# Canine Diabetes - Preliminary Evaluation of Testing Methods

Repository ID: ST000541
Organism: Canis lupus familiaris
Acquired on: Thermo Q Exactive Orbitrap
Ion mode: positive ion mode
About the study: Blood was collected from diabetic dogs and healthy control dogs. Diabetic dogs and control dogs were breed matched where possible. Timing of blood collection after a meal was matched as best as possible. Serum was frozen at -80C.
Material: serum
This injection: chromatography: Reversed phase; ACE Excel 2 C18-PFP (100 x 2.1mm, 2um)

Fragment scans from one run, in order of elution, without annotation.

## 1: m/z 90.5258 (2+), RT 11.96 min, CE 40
56.965 <0.87>
76.515 <0.83>
105.093 <0.75>
145.402 <1.00>
154.542 <0.82>
168.259 <0.91>

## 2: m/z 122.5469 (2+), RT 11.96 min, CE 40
56.965 <0.81>
58.505 <0.11>
67.510 <0.42>
70.013 <0.09>
76.515 <0.39>
79.018 <0.87>
79.520 <0.04>
85.521 <0.05>
88.023 <1.00>
88.525 <0.04>
90.526 <0.07>
97.029 <0.08>
99.531 <0.07>

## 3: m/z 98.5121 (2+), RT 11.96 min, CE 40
52.571 <0.06>
53.405 <0.08>
53.825 <0.07>
56.050 <0.30>
56.965 <0.12>
57.045 <1.00>
57.053 <0.30>
72.044 <0.33>
77.389 <0.08>
81.045 <0.08>
118.339 <0.07>
142.242 <0.07>

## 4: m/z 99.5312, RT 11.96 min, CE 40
55.055 <0.61>
58.065 <0.99>
72.044 <1.00>
83.013 <0.79>
83.049 <0.57>
83.085 <0.85>
85.903 <0.44>

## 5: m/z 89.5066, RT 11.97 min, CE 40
56.965 <0.25>
72.044 <0.76>
72.081 <1.00>

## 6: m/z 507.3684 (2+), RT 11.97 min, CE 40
73.028 <0.05>
83.085 <0.04>
87.044 <0.15>
87.081 <0.06>
89.060 <1.00>
97.991 <0.03>
101.060 <0.04>
101.096 <0.25>
103.075 <0.12>
107.070 <0.05>
131.107 <0.04>
133.086 <0.23>
145.122 <0.22>
147.101 <0.10>
159.139 <0.04>
177.112 <0.06>
189.149 <0.05>
203.164 <0.05>
289.724 <0.03>
314.417 <0.03>
423.060 <0.03>
634.597 <0.03>

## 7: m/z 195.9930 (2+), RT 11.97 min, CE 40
52.690 <0.21>
56.381 <0.23>
56.965 <0.25>
59.261 <0.18>
68.244 <0.22>
68.943 <0.36>
72.937 <0.91>
78.806 <0.22>
79.248 <0.19>
79.344 <0.19>
85.186 <0.17>
88.408 <0.21>
93.668 <0.23>
102.948 <0.30>
103.956 <0.27>
113.964 <0.52>
115.090 <0.21>
125.965 <0.27>
131.951 <0.25>
131.974 <0.49>
136.788 <0.20>
140.952 <0.23>
143.976 <0.24>
149.961 <0.52>
152.271 <0.22>
155.974 <1.00>
172.977 <0.24>
274.108 <0.25>
369.561 <0.24>

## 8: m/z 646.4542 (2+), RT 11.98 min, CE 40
92.076 <0.34>
101.059 <0.22>
101.096 <0.39>
103.075 <0.20>
104.865 <0.15>
111.968 <0.17>
133.086 <1.00>
145.122 <0.31>
159.138 <0.19>
177.112 <0.39>
203.165 <0.18>
230.452 <0.18>
323.303 <0.20>
475.975 <0.20>
621.197 <0.20>
729.585 <0.18>
832.631 <0.21>
904.024 <0.18>
915.373 <0.19>
959.089 <0.22>
1074.716 <0.22>

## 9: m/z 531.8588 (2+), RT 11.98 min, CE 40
89.060 <1.00>
92.082 <0.18>
109.936 <0.14>
113.307 <0.19>
129.603 <0.17>
147.824 <0.15>
153.950 <0.15>
292.312 <0.18>
607.121 <0.19>
785.492 <0.30>
887.536 <0.25>
930.184 <0.20>

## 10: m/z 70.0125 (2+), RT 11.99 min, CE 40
69.045 <1.00>
70.029 <0.06>
70.040 <0.04>
70.048 <0.07>
70.065 <0.12>

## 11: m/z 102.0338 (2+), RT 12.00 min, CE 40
56.965 <0.52>
59.061 <0.18>
60.045 <1.00>
61.040 <0.14>
67.510 <0.23>
76.515 <0.30>
79.018 <0.19>
88.023 <0.19>

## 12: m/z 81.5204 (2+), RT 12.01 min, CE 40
54.034 <1.00>
56.965 <0.25>
58.632 <0.20>
68.245 <0.25>
69.880 <0.26>
71.104 <0.21>
77.373 <0.19>
89.374 <0.24>

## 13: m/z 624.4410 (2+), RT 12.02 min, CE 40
87.044 <0.10>
89.060 <1.00>
90.063 <0.04>
100.394 <0.05>
101.060 <0.05>
101.096 <0.07>
103.075 <0.10>
133.086 <0.30>
145.122 <0.08>
147.102 <0.05>
159.138 <0.05>
177.111 <0.11>
191.127 <0.06>
191.772 <0.05>
304.301 <0.04>
357.937 <0.05>
433.230 <0.06>
1155.162 <0.05>

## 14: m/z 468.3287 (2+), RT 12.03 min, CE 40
89.060 <1.00>
89.112 <0.16>
93.012 <0.15>
101.096 <0.18>
105.092 <0.16>
118.480 <0.15>
123.470 <0.15>
133.086 <0.22>
220.231 <0.17>
557.716 <0.18>

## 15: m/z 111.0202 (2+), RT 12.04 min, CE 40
53.941 <0.04>
54.393 <0.04>
56.019 <0.04>
56.965 <0.05>
61.749 <0.04>
76.515 <0.07>
87.004 <0.84>
87.505 <0.05>
88.004 <0.90>
89.002 <0.09>
96.009 <0.23>
97.009 <1.00>
98.007 <0.33>
99.512 <0.07>
106.015 <0.16>
107.445 <0.04>
113.963 <0.29>
115.964 <0.45>
116.972 <0.11>
117.960 <0.05>
129.778 <0.04>
131.974 <0.15>
133.975 <0.23>
147.559 <0.04>
156.747 <0.04>
159.995 <0.05>
212.530 <0.04>

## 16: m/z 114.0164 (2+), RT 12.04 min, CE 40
59.521 <0.09>
62.024 <0.04>
68.527 <0.05>
71.029 <1.00>
71.530 <0.05>
74.060 <0.05>
80.034 <0.38>
80.535 <0.03>
82.537 <0.19>
90.001 <0.05>
91.001 <0.06>
91.542 <0.04>
99.006 <0.05>
100.006 <0.03>
100.024 <0.03>

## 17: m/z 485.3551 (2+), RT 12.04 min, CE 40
73.029 <0.05>
73.065 <0.06>
83.086 <0.04>
87.044 <0.11>
87.080 <0.03>
89.060 <1.00>
92.083 <0.05>
101.060 <0.05>
101.096 <0.23>
103.075 <0.18>
107.071 <0.03>
133.085 <0.21>
145.122 <0.06>
147.102 <0.03>
159.138 <0.05>
177.112 <0.04>
189.148 <0.04>
191.127 <0.05>
203.164 <0.05>
529.743 <0.03>
903.563 <0.03>

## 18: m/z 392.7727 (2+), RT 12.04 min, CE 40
59.049 <0.86>
69.104 <0.63>
104.402 <0.54>
106.548 <0.53>
149.023 <1.00>
160.612 <0.70>
212.556 <0.62>
336.766 <0.74>
394.831 <0.69>
551.338 <0.71>
575.416 <0.66>

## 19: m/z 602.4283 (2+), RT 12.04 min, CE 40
87.044 <0.19>
87.080 <0.04>
89.060 <1.00>
101.060 <0.04>
101.096 <0.18>
103.075 <0.08>
117.091 <0.04>
120.421 <0.03>
131.106 <0.03>
133.086 <0.18>
145.123 <0.08>
147.102 <0.04>
149.350 <0.04>
159.138 <0.05>
175.023 <0.04>
177.112 <0.04>
183.421 <0.03>
191.128 <0.05>
203.165 <0.03>
331.513 <0.04>
617.344 <0.04>
892.938 <0.04>
947.562 <0.04>
1145.207 <0.04>

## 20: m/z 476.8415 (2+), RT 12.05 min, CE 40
70.569 <0.12>
83.086 <0.13>
86.297 <0.12>
89.060 <1.00>
101.096 <0.24>
103.076 <0.18>
133.086 <0.23>
151.694 <0.12>
189.834 <0.12>
228.154 <0.14>
247.071 <0.13>
266.643 <0.12>
540.623 <0.14>
555.898 <0.13>

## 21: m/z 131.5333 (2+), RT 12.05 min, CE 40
76.515 <0.04>
78.999 <0.03>
85.521 <0.03>
87.004 <0.10>
88.004 <0.65>
89.002 <0.16>
97.010 <1.00>
97.512 <0.05>
98.007 <0.26>
99.512 <0.23>
100.510 <0.05>
106.015 <0.13>
107.012 <0.04>
108.517 <0.10>
115.964 <0.19>
116.972 <0.09>
117.959 <0.05>
133.974 <0.16>
135.970 <0.04>
138.980 <0.04>

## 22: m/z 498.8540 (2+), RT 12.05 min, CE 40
89.060 <1.00>
92.275 <0.13>
97.665 <0.14>
101.096 <0.19>
102.567 <0.14>
103.076 <0.18>
114.302 <0.15>
117.592 <0.18>
120.821 <0.15>
133.087 <0.19>
297.061 <0.14>
297.094 <0.14>
507.849 <0.15>
918.453 <0.16>

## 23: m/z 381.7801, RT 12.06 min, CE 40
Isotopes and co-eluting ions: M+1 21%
59.049 <0.95>
69.069 <0.75>
84.036 <0.79>
194.802 <0.99>
212.929 <1.00>
245.739 <0.87>

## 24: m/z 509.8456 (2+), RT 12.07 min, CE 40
76.707 <0.50>
82.689 <0.39>
87.273 <0.39>
89.060 <1.00>
105.139 <0.42>
133.085 <0.58>
137.496 <0.43>
140.810 <0.39>
144.964 <0.43>
225.919 <0.48>
273.217 <0.41>
297.405 <0.51>
420.148 <0.47>
420.314 <0.43>
683.413 <0.50>

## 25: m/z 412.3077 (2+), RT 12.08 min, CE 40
58.514 <0.17>
59.049 <0.91>
61.769 <0.16>
63.998 <0.17>
65.334 <0.19>
86.096 <0.30>
89.060 <0.22>
219.170 <0.19>
319.191 <0.29>
337.203 <1.00>
506.361 <0.23>
604.518 <0.20>

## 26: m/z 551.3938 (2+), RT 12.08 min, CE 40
78.976 <0.11>
89.060 <1.00>
103.317 <0.12>
133.085 <0.20>
147.102 <0.15>
166.331 <0.12>
194.994 <0.13>
1048.633 <0.14>

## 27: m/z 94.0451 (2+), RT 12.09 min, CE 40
59.521 <0.16>
68.527 <0.13>
71.029 <1.00>
71.530 <0.13>
72.028 <0.08>
80.034 <0.48>
80.535 <0.07>
81.033 <0.05>
82.537 <0.14>
91.542 <0.04>
100.024 <0.04>

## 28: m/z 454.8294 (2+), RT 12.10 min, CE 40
73.028 <0.09>
73.197 <0.10>
76.871 <0.09>
85.321 <0.10>
87.044 <0.10>
89.060 <1.00>
101.096 <0.20>
101.407 <0.09>
107.071 <0.10>
133.086 <0.12>
165.102 <0.09>
285.622 <0.09>
483.300 <0.10>
527.761 <0.09>
542.196 <0.11>
781.592 <0.11>
885.096 <0.10>
892.763 <0.11>

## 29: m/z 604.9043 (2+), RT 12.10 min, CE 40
89.060 <1.00>
165.873 <0.61>
192.742 <0.66>
756.042 <0.72>
933.950 <0.81>

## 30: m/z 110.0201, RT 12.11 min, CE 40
72.937 <0.07>
74.998 <0.09>
77.999 <0.07>
87.004 <1.00>
88.004 <0.19>
96.009 <0.34>
97.010 <0.26>

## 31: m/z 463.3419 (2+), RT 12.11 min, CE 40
69.070 <0.05>
83.086 <0.07>
87.081 <0.06>
89.060 <1.00>
101.096 <0.24>
103.075 <0.21>
108.550 <0.04>
116.472 <0.04>
133.086 <0.17>
145.123 <0.07>
147.101 <0.09>
159.138 <0.18>
177.113 <0.04>
191.128 <0.05>
203.165 <0.07>
210.349 <0.05>
228.831 <0.04>
423.676 <0.05>
878.367 <0.04>

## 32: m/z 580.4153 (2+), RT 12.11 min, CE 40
87.044 <0.17>
87.080 <0.05>
89.060 <1.00>
101.064 <0.04>
101.096 <0.19>
103.076 <0.13>
103.993 <0.04>
131.107 <0.04>
133.086 <0.26>
145.122 <0.13>
147.102 <0.07>
159.138 <0.12>
177.112 <0.06>
191.129 <0.04>
203.164 <0.05>
234.983 <0.03>
255.186 <0.04>
347.892 <0.04>
350.928 <0.03>
406.118 <0.03>
787.407 <0.04>

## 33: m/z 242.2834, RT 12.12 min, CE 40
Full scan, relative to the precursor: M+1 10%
57.070 <0.52>
82.925 <0.46>
92.084 <0.51>
185.773 <0.46>
242.282 <1.00>

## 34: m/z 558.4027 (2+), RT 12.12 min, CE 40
83.086 <0.04>
87.044 <0.16>
87.080 <0.04>
89.060 <1.00>
90.063 <0.03>
101.060 <0.05>
101.096 <0.18>
103.076 <0.11>
133.086 <0.20>
145.122 <0.15>
147.102 <0.10>
159.138 <0.05>
189.149 <0.04>
203.164 <0.04>
298.669 <0.03>

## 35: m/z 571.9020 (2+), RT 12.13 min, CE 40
89.060 <1.00>
101.096 <0.12>
103.076 <0.14>
109.960 <0.09>
133.085 <0.34>
145.123 <0.12>
148.419 <0.10>
159.138 <0.13>
204.451 <0.09>

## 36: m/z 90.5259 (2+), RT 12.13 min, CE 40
71.333 <0.85>
81.532 <1.00>
114.299 <0.85>
129.750 <0.87>

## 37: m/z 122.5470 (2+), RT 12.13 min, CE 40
56.965 <0.87>
58.505 <0.11>
67.510 <0.43>
70.013 <0.10>
76.515 <0.40>
79.018 <0.99>
79.520 <0.04>
85.521 <0.04>
88.023 <1.00>
88.525 <0.05>
90.526 <0.07>
97.029 <0.09>
99.531 <0.07>

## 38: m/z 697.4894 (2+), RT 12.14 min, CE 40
96.206 <0.22>
96.836 <0.23>
126.714 <0.20>
133.086 <1.00>
145.123 <0.27>
149.890 <0.23>
152.906 <0.21>
174.834 <0.22>
181.984 <0.23>
711.626 <0.25>
846.391 <0.31>
989.604 <0.25>
1193.347 <0.28>
1283.458 <0.28>
1333.486 <0.26>

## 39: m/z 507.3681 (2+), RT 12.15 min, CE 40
89.060 <1.00>
116.577 <0.13>
133.086 <0.22>
135.547 <0.13>
173.954 <0.13>
243.843 <0.14>
286.485 <0.13>
308.496 <0.14>
393.001 <0.13>
905.571 <0.17>

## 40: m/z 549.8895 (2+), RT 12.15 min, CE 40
78.122 <0.05>
83.085 <0.06>
84.900 <0.05>
87.044 <0.07>
89.060 <1.00>
103.076 <0.07>
133.086 <0.26>
143.675 <0.06>
145.122 <0.10>
147.102 <0.07>
177.112 <0.06>
211.660 <0.05>
368.588 <0.06>
466.460 <0.06>
521.031 <0.06>
696.946 <0.06>
843.351 <0.06>
1005.053 <0.06>
1066.873 <0.07>
